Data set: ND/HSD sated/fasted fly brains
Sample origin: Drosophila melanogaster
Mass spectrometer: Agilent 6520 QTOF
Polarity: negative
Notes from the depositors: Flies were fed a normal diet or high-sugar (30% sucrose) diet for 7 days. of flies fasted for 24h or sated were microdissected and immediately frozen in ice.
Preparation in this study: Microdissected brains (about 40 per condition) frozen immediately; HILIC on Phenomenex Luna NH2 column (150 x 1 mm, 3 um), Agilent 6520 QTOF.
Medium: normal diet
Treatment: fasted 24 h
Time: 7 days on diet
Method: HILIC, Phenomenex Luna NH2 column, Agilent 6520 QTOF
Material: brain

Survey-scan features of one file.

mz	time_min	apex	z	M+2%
292.890	3.17	9.3e2	-	-
212.074	3.17	8.3e2	-	-
958.971	3.18	8.5e2	-	-
358.879	3.18	7.0e2	-	-
132.936	3.20	1.3e3	-	-
193.061	3.20	1.1e3	-	-
718.530	3.20	8.8e2	-	-
697.296	3.20	8.7e2	-	-
237.097	3.22	1.1e3	-	-
527.305	3.23	1.1e3	1	-
138.939	3.25	8.5e2	-	-
705.553	3.25	7.2e2	-	-
653.463	3.27	1.0e3	1	-
285.045	3.27	9.8e2	-	-
192.902	3.27	9.8e2	-	-
114.926	3.27	9.1e2	-	-
186.973	3.27	8.0e2	-	-
703.541	3.28	1.7e3	1	-
156.948	3.28	1.3e3	-	-
233.044	3.28	1.0e3	-	-
193.056	3.28	1.0e3	-	-
596.330	3.30	2.2e3	-	-
677.523	3.30	1.5e3	1	-
208.070	3.30	1.4e3	-	-
349.247	3.30	1.0e3	-	-
297.118	3.30	7.3e2	-	-
326.111	3.30	7.0e2	-	-
596.335	3.32	2.1e3	-	-
603.452	3.32	1.6e3	1	-
134.047	3.32	1.4e3	-	-
280.039	3.32	7.0e2	-	-
210.917	3.33	1.5e3	-	-
675.512	3.33	9.9e2	-	-
254.904	3.33	9.8e2	-	-
256.238	3.33	9.2e2	-	-
1030.013	3.33	8.8e2	-	-
363.240	3.33	7.2e2	-	-
611.487	3.35	2.5e3	1	19
494.360	3.35	1.4e3	1	-
150.936	3.35	1.1e3	-	-
649.490	3.35	9.5e2	-	-
138.941	3.35	8.8e2	-	-
675.503	3.35	7.8e2	-	-
597.338	3.37	1.1e3	-	-
302.065	3.37	1.0e3	-	-
649.495	3.37	9.1e2	1	-
247.048	3.38	1.5e3	-	-
134.972	3.38	1.1e3	-	-
600.512	3.38	9.5e2	-	-
336.898	3.38	9.3e2	-	-
477.356	3.38	6.9e2	-	-
506.327	3.40	1.9e3	-	-
273.076	3.40	7.0e2	-	-
232.922	3.42	2.0e3	1	22
488.309	3.42	8.3e2	-	-
208.932	3.42	8.1e2	-	-
627.555	3.42	7.0e2	-	-
273.073	3.47	9.1e2	-	-
538.259	3.47	8.7e2	-	-
237.099	3.47	8.1e2	-	-
540.264	3.47	7.7e2	-	-
386.817	3.47	7.6e2	-	-
666.058	3.48	8.9e2	-	-
328.265	3.48	8.8e2	-	-
599.530	3.48	7.9e2	-	-
502.289	3.50	1.5e3	1	-
282.257	3.50	1.1e3	-	-
281.036	3.52	2.0e3	-	-
600.519	3.52	8.2e2	-	-
594.225	3.52	7.9e2	-	-
686.500	3.52	7.5e2	-	-
578.253	3.53	1.6e3	1	-
516.249	3.53	1.5e3	1	-
560.297	3.53	1.2e3	1	-
193.053	3.53	1.1e3	-	-
957.593	3.53	1.1e3	1	-
518.264	3.53	9.3e2	-	-
955.578	3.55	1.3e3	1	-
194.079	3.55	9.0e2	-	-
464.282	3.57	1.4e3	-	-
552.227	3.57	1.4e3	1	-
277.216	3.57	1.3e3	-	-
576.246	3.57	1.2e3	-	-
558.277	3.57	1.2e3	-	-
769.529	3.57	1.1e3	-	-
392.112	3.58	2.1e3	-	-
534.244	3.58	1.3e3	-	-
770.562	3.58	1.0e3	-	-
816.569	3.58	7.5e2	-	-
518.257	3.58	6.9e2	-	-
196.038	3.60	1.8e3	-	-
756.589	3.60	1.2e3	-	-
496.244	3.60	1.0e3	-	-
953.564	3.60	9.0e2	-	-
768.536	3.62	1.5e3	-	-
534.238	3.62	1.4e3	1	-
514.235	3.62	1.1e3	-	-
929.556	3.62	9.1e2	-	-
927.549	3.62	8.2e2	1	-
951.547	3.62	7.7e2	-	-
736.491	3.63	1.2e3	-	-
194.084	3.63	9.2e2	-	-
488.216	3.63	9.1e2	-	-
545.467	3.63	7.3e2	-	-
510.231	3.63	7.3e2	-	-
394.107	3.65	8.4e2	-	-
732.589	3.67	2.3e3	1	-
247.045	3.67	1.5e3	-	-
718.531	3.67	1.2e3	-	-
508.222	3.67	1.2e3	-	-
550.225	3.67	1.1e3	-	-
285.045	3.67	9.4e2	-	-
754.571	3.67	7.6e2	-	-
820.395	3.68	1.6e3	1	-
496.240	3.68	9.3e2	-	-
171.056	3.68	9.1e2	-	-
409.262	3.70	2.3e3	1	-
473.274	3.70	1.7e3	-	-
497.315	3.72	7.1e2	-	-
653.300	3.73	2.4e3	1	-
532.253	3.73	1.2e3	-	-
395.248	3.75	2.3e3	-	-
439.272	3.75	1.4e3	-	-
193.056	3.75	1.3e3	-	-
842.579	3.75	8.0e2	-	-
639.268	3.77	1.1e3	-	-
242.077	3.78	1.6e3	-	-
729.350	3.80	1.6e3	1	-
483.300	3.80	9.8e2	-	-
232.921	3.82	2.2e3	-	-
174.954	3.82	1.6e3	-	-
737.218	3.82	7.2e2	-	-
501.466	3.82	7.0e2	-	-
842.426	3.83	1.3e3	1	-
477.467	3.83	1.2e3	-	-
737.226	3.83	8.5e2	-	-
150.935	3.83	7.7e2	-	-
493.470	3.83	7.5e2	-	-
659.247	3.85	2.4e3	1	24
465.461	3.85	1.3e3	-	-
192.903	3.85	7.8e2	-	-
475.447	3.85	7.8e2	-	-
212.071	3.85	7.4e2	-	-
689.551	3.87	1.1e3	-	-
449.439	3.87	9.8e2	-	-
569.262	3.87	7.5e2	-	-
437.434	3.88	1.8e3	1	-
449.433	3.88	1.0e3	-	-
279.231	3.90	9.8e2	-	-
447.419	3.90	8.1e2	-	-
368.977	3.92	1.4e3	-	-
383.235	3.92	1.3e3	-	-
475.356	3.92	1.0e3	-	-
256.233	3.92	7.5e2	-	-
557.337	3.93	1.5e3	-	-
657.495	3.93	7.7e2	-	-
493.458	3.93	7.3e2	-	-
793.494	3.95	8.1e2	-	-
377.235	3.95	7.8e2	-	-
793.504	3.97	8.8e2	-	-
177.038	3.97	7.7e2	-	-
661.522	3.98	7.0e2	-	-
233.046	4.00	9.4e2	-	-
449.437	4.00	8.2e2	-	-
399.226	4.02	1.2e3	-	-
421.404	4.03	2.1e3	1	-
467.145	4.03	1.8e3	1	21
465.432	4.03	1.4e3	-	-
355.198	4.05	1.7e3	-	-
411.383	4.05	1.5e3	-	-
281.256	4.05	7.7e2	-	-
543.319	4.07	1.8e3	-	-
355.202	4.07	1.6e3	-	-
138.019	4.07	7.5e2	-	-
717.491	4.08	2.2e3	1	-
349.209	4.08	1.2e3	-	-
587.344	4.08	1.1e3	-	-
573.331	4.08	9.8e2	-	-
254.958	4.08	7.4e2	-	-
205.162	4.08	7.2e2	-	-
529.304	4.10	1.9e3	1	-
176.982	4.10	1.4e3	-	-
369.216	4.10	1.0e3	-	-
617.355	4.10	8.6e2	-	-
397.380	4.12	1.9e3	-	-
419.388	4.12	8.6e2	-	-
513.166	4.13	9.4e2	1	-
654.306	4.13	7.7e2	-	-
631.374	4.13	7.5e2	-	-
363.089	4.13	7.2e2	-	-
205.158	4.15	8.7e2	-	-
341.197	4.17	1.8e3	-	-
281.162	4.17	1.3e3	-	-
437.402	4.17	1.2e3	1	-
210.916	4.18	1.0e3	-	-
384.355	4.18	8.1e2	-	-
403.334	4.20	1.2e3	-	-
689.543	4.20	9.0e2	-	-
383.355	4.23	2.2e3	-	-
391.210	4.23	8.7e2	-	-
607.265	4.25	1.7e3	-	-
423.414	4.25	1.5e3	-	-
208.934	4.25	1.1e3	-	-
177.040	4.25	7.9e2	-	-
294.131	4.27	9.0e2	-	-
306.199	4.27	8.8e2	-	-
517.091	4.27	7.7e2	-	-
547.421	4.27	7.6e2	-	-
463.348	4.28	1.4e3	-	-
425.259	4.28	8.0e2	-	-
366.347	4.30	1.2e3	-	-
210.918	4.30	1.1e3	-	-
292.887	4.30	1.1e3	-	-
141.015	4.33	1.8e3	-	-
425.360	4.33	7.3e2	-	-
409.165	4.33	7.2e2	-	-
121.030	4.35	9.4e2	-	-
192.069	4.35	8.5e2	-	-
501.150	4.35	7.9e2	-	-
667.300	4.37	1.3e3	1	-
192.903	4.37	1.2e3	-	-
479.162	4.37	1.0e3	-	-
421.217	4.37	6.9e2	-	-
717.524	4.38	1.5e3	-	-
409.372	4.38	1.1e3	-	-
112.986	4.38	9.0e2	-	-
645.317	4.40	1.6e3	-	-
478.168	4.40	1.3e3	-	-
258.923	4.40	1.2e3	-	-
435.315	4.40	1.1e3	-	-
355.326	4.40	8.7e2	-	-
653.286	4.43	2.0e3	1	-
233.043	4.43	9.8e2	-	-
1034.990	4.43	8.4e2	-	-
397.331	4.43	8.4e2	-	-
210.922	4.47	1.2e3	-	-
251.133	4.47	8.3e2	-	-
119.984	4.47	8.1e2	-	-
184.015	4.48	8.5e2	-	-
689.550	4.50	8.3e2	-	-
237.115	4.50	7.5e2	-	-
399.076	4.52	7.5e2	-	-
216.036	4.52	6.9e2	-	-
89.025	4.53	1.1e3	-	-
336.897	4.55	1.1e3	-	-
315.162	4.55	1.1e3	-	-
341.264	4.55	9.4e2	-	-
359.153	4.55	7.9e2	-	-
333.129	4.55	7.8e2	-	-
263.132	4.55	7.6e2	-	-
380.085	4.55	7.3e2	-	-
381.359	4.57	1.2e3	-	-
327.186	4.57	8.0e2	-	-
333.133	4.57	7.9e2	-	-
337.310	4.58	2.3e3	-	-
335.295	4.58	1.0e3	-	-
292.890	4.58	9.2e2	-	-
471.116	4.60	1.5e3	1	28
113.024	4.60	9.1e2	-	-
639.268	4.62	1.5e3	-	-
423.108	4.62	8.4e2	-	-
717.524	4.63	1.3e3	-	-
323.178	4.65	1.3e3	-	-
527.110	4.67	1.5e3	1	-
280.260	4.67	1.3e3	-	-
333.279	4.67	1.3e3	-	-
208.934	4.68	1.7e3	-	-
233.046	4.68	1.0e3	-	-
359.151	4.68	9.2e2	-	-
186.973	4.68	7.7e2	-	-
455.233	4.70	7.4e2	-	-
439.098	4.70	7.3e2	-	-
122.968	4.70	7.0e2	-	-
336.899	4.72	1.1e3	-	-
120.038	4.72	1.0e3	-	-
134.973	4.72	9.5e2	-	-
174.955	4.73	1.8e3	-	-
176.981	4.73	1.4e3	-	-
258.919	4.73	1.3e3	-	-
156.949	4.73	1.3e3	-	-
129.091	4.73	8.7e2	-	-
150.937	4.73	6.9e2	-	-
285.099	4.75	2.0e3	-	-
192.902	4.75	9.2e2	-	-
380.081	4.75	8.7e2	-	-
365.266	4.78	2.0e3	-	-
309.162	4.80	1.4e3	-	-
138.939	4.80	8.3e2	-	-
689.545	4.80	6.9e2	-	-
247.045	4.82	1.9e3	-	-
299.261	4.82	7.9e2	-	-
402.134	4.82	7.1e2	-	-
208.933	4.83	1.7e3	-	-
210.919	4.83	1.5e3	-	-
258.920	4.83	1.3e3	-	-
205.159	4.83	8.9e2	-	-
183.014	4.83	8.7e2	-	-
364.094	4.83	7.5e2	-	-
286.911	4.85	1.2e3	-	-
712.486	4.87	9.9e2	-	-
385.072	4.87	9.3e2	-	-
401.229	4.88	1.1e3	-	-
367.242	4.88	1.0e3	-	-
457.228	4.88	8.5e2	-	-
254.959	4.88	8.2e2	-	-
209.083	4.90	2.2e3	-	-
310.284	4.90	1.4e3	-	-
299.258	4.90	1.1e3	-	-
212.077	4.90	8.1e2	-	-
691.978	4.92	9.3e2	-	-
336.897	4.93	1.3e3	-	-
477.170	4.93	8.0e2	-	-
625.379	4.93	7.7e2	-	-
423.105	4.95	9.8e2	-	-
352.855	4.95	7.3e2	-	-
421.040	4.95	7.2e2	-	-
305.248	4.97	2.0e3	1	-
381.243	4.97	1.6e3	-	-
286.274	4.97	9.8e2	-	-
383.220	4.97	7.0e2	-	-
210.923	4.98	1.2e3	-	-
883.525	4.98	9.2e2	-	-
114.925	4.98	8.0e2	-	-
378.237	5.00	2.1e3	-	-
339.208	5.00	1.0e3	-	-
293.240	5.00	8.8e2	-	-
712.493	5.00	7.0e2	-	-
385.071	5.02	7.7e2	-	-
376.221	5.03	1.4e3	-	-
983.999	5.03	9.7e2	-	-
177.038	5.03	9.2e2	-	-
401.226	5.03	7.8e2	-	-
363.248	5.07	1.8e3	-	-
323.211	5.08	2.2e3	-	-
847.554	5.08	1.1e3	-	-
495.176	5.08	1.0e3	-	-
895.471	5.08	8.1e2	-	-
212.074	5.08	7.5e2	-	-
958.974	5.10	7.0e2	-	-
208.070	5.12	1.5e3	-	-
399.216	5.12	8.8e2	-	-
247.046	5.13	1.8e3	-	-
161.043	5.13	7.2e2	-	-
664.330	5.15	1.3e3	1	-
941.527	5.15	1.1e3	-	-
367.356	5.15	9.1e2	-	-
199.172	5.15	8.3e2	-	-
150.933	5.15	7.4e2	-	-
883.529	5.17	1.8e3	1	-
341.268	5.17	1.2e3	-	-
285.099	5.18	2.0e3	-	-
897.488	5.18	1.1e3	-	-
235.181	5.18	1.0e3	-	-
865.569	5.18	9.6e2	-	-
280.387	5.18	8.5e2	-	-
899.496	5.18	7.4e2	-	-
423.104	5.20	1.0e3	-	-
185.154	5.20	6.9e2	-	-
301.215	5.22	7.3e2	-	-
917.488	5.23	9.6e2	-	-
361.235	5.23	9.3e2	-	-
848.552	5.23	7.1e2	-	-
380.247	5.25	6.9e2	-	-
193.054	5.27	1.4e3	-	-
339.212	5.27	1.1e3	-	-
341.273	5.27	1.1e3	-	-
277.367	5.27	9.9e2	-	-
171.100	5.27	7.2e2	-	-
940.516	5.27	7.0e2	-	-
352.222	5.28	2.5e3	-	-
847.545	5.28	1.7e3	-	-
895.479	5.28	1.2e3	-	-
849.552	5.28	7.5e2	-	-
235.184	5.30	1.0e3	-	-
597.348	5.32	8.7e2	-	-
239.069	5.33	1.1e3	-	-
330.980	5.33	7.1e2	-	-
337.231	5.35	2.3e3	-	-
880.504	5.37	1.7e3	-	-
373.202	5.37	1.3e3	-	-
939.506	5.38	1.0e3	-	-
350.209	5.38	9.1e2	-	-
915.490	5.38	8.3e2	-	-
225.065	5.38	7.2e2	-	-
821.521	5.40	1.0e3	-	-
848.541	5.40	7.1e2	-	-
845.525	5.42	1.5e3	1	-
877.487	5.42	1.3e3	1	-
838.549	5.42	1.2e3	-	-
265.213	5.42	8.2e2	-	-
895.472	5.43	1.1e3	-	-
423.110	5.45	1.4e3	-	-
838.546	5.47	1.1e3	-	-
915.478	5.48	7.9e2	1	-
893.465	5.48	6.9e2	-	-
337.214	5.50	1.9e3	-	-
285.046	5.50	8.8e2	-	-
637.298	5.52	1.1e3	-	-
819.509	5.52	8.9e2	1	-
295.183	5.53	2.4e3	-	-
